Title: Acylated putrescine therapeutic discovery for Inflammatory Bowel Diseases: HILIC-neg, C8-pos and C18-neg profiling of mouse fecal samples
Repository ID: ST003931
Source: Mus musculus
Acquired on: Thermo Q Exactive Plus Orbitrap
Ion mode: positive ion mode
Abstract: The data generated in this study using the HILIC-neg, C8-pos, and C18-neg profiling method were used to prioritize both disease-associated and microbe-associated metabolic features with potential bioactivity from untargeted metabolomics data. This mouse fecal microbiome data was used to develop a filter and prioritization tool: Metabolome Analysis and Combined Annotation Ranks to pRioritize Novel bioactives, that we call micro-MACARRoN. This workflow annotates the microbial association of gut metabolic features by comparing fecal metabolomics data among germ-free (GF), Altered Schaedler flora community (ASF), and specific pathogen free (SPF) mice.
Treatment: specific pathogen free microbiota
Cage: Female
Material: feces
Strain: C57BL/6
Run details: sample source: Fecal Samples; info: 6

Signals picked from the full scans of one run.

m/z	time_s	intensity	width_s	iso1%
323.197	41	4.2e5	3	-
340.223	41	4.2e5	4	-
332.218	41	4.2e5	3	-
296.197	41	4.1e5	9	-
374.207	41	4.1e5	4	-
233.165	41	4.1e5	2	-
386.207	41	4.0e5	3	-
350.171	41	4.0e5	4	-
395.181	41	4.0e5	3	-
334.092	41	3.9e5	4	-
435.260	41	3.9e5	2	-
260.160	41	3.9e5	4	-
447.237	41	3.9e5	3	-
373.176	41	3.9e5	4	-
409.244	41	3.8e5	3	-
268.202	41	3.8e5	3	-
324.144	41	3.7e5	9	-
295.202	41	3.7e5	4	-
414.234	41	3.7e5	3	-
228.123	41	3.6e5	8	-
305.170	41	3.6e5	2	-
389.207	41	3.6e5	3	-
342.212	41	3.5e5	3	-
315.155	41	3.4e5	10	-
318.182	41	3.4e5	5	-
351.192	41	3.4e5	3	-
289.155	41	3.4e5	4	-
223.108	41	3.3e5	8	-
361.196	41	3.3e5	4	-
337.138	41	3.3e5	9	-
518.318	41	3.3e5	2	-
359.229	41	3.2e5	3	-
388.186	41	3.2e5	6	-
277.118	41	3.2e5	5	-
379.186	41	3.2e5	9	-
421.244	41	3.1e5	4	-
399.175	41	3.1e5	6	-
443.274	41	3.1e5	4	-
406.197	41	3.1e5	4	-
261.123	41	3.0e5	4	-
416.218	41	3.0e5	4	-
316.176	41	2.9e5	5	-
318.202	41	2.9e5	2	-
611.267	42	1.8e6	3	30
639.323	42	1.7e6	3	32
498.289	42	1.7e6	2	37
269.132	42	1.6e6	3	-
278.233	42	1.4e6	3	-
354.202	42	1.3e6	3	-
430.210	42	1.3e6	4	31
462.268	42	1.1e6	3	30
274.238	42	1.0e6	3	-
281.149	42	1.0e6	9	-
320.197	42	9.4e5	3	-
364.223	42	9.0e5	3	-
476.307	42	8.8e5	3	34
239.139	42	8.6e5	10	-
514.283	42	8.5e5	3	-
303.171	42	7.9e5	3	-
267.170	42	7.9e5	3	-
444.281	42	7.9e5	3	-
260.222	42	7.1e5	3	-
446.227	42	7.0e5	3	-
322.176	42	6.8e5	4	-
334.213	42	6.7e5	4	-
258.206	42	6.7e5	3	-
357.148	42	6.6e5	3	-
306.264	42	6.6e5	3	-
564.359	42	6.5e5	3	-
341.153	42	6.4e5	3	-
597.288	42	6.1e5	3	-
245.186	42	5.9e5	3	-
538.282	42	5.8e5	3	-
342.155	42	5.4e5	3	-
336.202	42	5.1e5	5	-
372.168	42	5.1e5	4	-
291.170	42	5.0e5	3	-
395.203	42	4.9e5	3	-
351.155	42	4.9e5	9	-
364.186	42	4.7e5	4	-
300.192	42	4.7e5	3	-
532.295	42	4.5e5	3	-
647.394	42	4.4e5	2	-
386.238	42	4.4e5	2	-
336.144	42	4.2e5	3	-
567.282	42	4.2e5	5	-
496.274	42	4.2e5	3	-
221.165	42	4.2e5	3	-
344.227	42	4.1e5	3	-
384.193	42	4.0e5	4	-
474.292	42	4.0e5	3	-
369.165	42	3.9e5	5	-
283.129	42	3.9e5	4	-
345.201	42	3.9e5	2	-
301.155	42	3.9e5	3	-
294.133	42	3.8e5	5	-
546.348	42	3.7e5	3	-
416.250	42	3.7e5	2	-
235.181	42	3.7e5	3	-
350.243	42	3.6e5	3	-
357.166	42	3.5e5	3	-
342.202	42	3.4e5	7	-
348.202	42	3.4e5	5	-
555.318	42	3.3e5	5	-
227.128	42	3.2e5	5	-
394.234	42	3.2e5	3	-
484.280	42	3.2e5	2	-
331.129	42	3.2e5	3	-
652.411	42	3.2e5	2	-
282.134	42	3.2e5	6	-
269.186	42	3.1e5	2	-
320.160	42	3.1e5	9	-
347.196	42	3.1e5	2	-
262.128	42	3.1e5	5	-
348.228	42	3.1e5	3	-
451.255	42	3.1e5	3	-
373.281	42	3.1e5	3	-
406.233	42	3.0e5	3	-
289.118	42	3.0e5	5	-
362.171	42	3.0e5	4	-
418.233	42	2.9e5	3	-
563.321	42	1.7e6	3	33
338.207	42	1.5e6	4	-
220.118	42	1.4e6	3	-
488.253	42	1.3e6	3	-
352.223	42	1.3e6	3	-
377.191	42	1.3e6	3	-
303.134	42	1.2e6	4	28
375.191	42	1.1e6	3	31
531.310	42	9.6e5	3	37
231.170	42	9.1e5	3	-
458.296	42	9.0e5	3	-
335.160	42	8.8e5	4	-
295.165	42	8.7e5	9	-
292.248	42	8.5e5	3	-
380.218	42	8.3e5	8	-
325.176	42	8.2e5	4	-
263.139	42	8.0e5	3	-
302.207	42	7.7e5	3	-
453.344	42	6.9e5	3	-
279.134	42	6.3e5	9	-
279.170	42	6.2e5	3	-
251.175	42	5.7e5	7	-
341.207	42	5.6e5	3	-
309.144	42	5.5e5	8	-
366.182	42	5.4e5	3	-
354.184	42	5.4e5	3	-
366.238	42	5.0e5	3	-
608.385	42	5.0e5	2	-
382.197	42	4.8e5	3	-
365.171	42	4.8e5	4	-
390.202	42	4.8e5	4	-
283.108	42	4.6e5	3	-
349.139	42	4.4e5	3	-
347.181	42	4.4e5	3	-
612.372	42	4.3e5	2	-
539.286	42	4.1e5	3	-
328.223	42	4.1e5	3	-
271.128	42	4.0e5	8	-
590.323	42	4.0e5	2	-
260.149	42	3.9e5	5	-
281.092	42	3.9e5	3	-
305.186	42	3.8e5	4	-
350.218	42	3.6e5	4	-
470.264	42	3.6e5	3	-
428.250	42	3.6e5	3	-
276.144	42	3.5e5	5	-
375.156	42	3.5e5	4	-
410.254	42	3.3e5	3	-
398.208	42	3.3e5	4	-
363.192	42	3.3e5	4	-
275.139	42	3.3e5	5	-
392.229	42	3.2e5	3	-
308.171	42	3.2e5	6	-
252.123	42	3.1e5	5	-
316.223	42	3.0e5	3	-
312.192	42	3.0e5	4	-
404.229	42	3.0e5	2	-
533.297	42	1.7e6	3	30
350.207	42	1.3e6	4	-
591.320	42	9.8e5	3	-
269.175	42	9.3e5	4	-
535.276	42	8.4e5	3	-
477.270	42	8.4e5	3	-
290.160	42	8.3e5	5	-
414.270	42	8.0e5	4	-
366.202	42	7.9e5	7	-
502.322	42	7.8e5	3	-
360.192	42	7.0e5	4	-
346.213	42	6.9e5	3	-
507.280	42	6.1e5	3	-
400.254	42	6.0e5	3	-
228.069	42	5.9e5	4	-
404.217	42	5.8e5	3	-
511.255	42	5.8e5	4	-
515.286	42	5.7e5	3	-
546.294	42	5.1e5	3	-
408.233	42	4.7e5	3	-
327.155	42	4.6e5	5	-
304.175	42	4.6e5	3	-
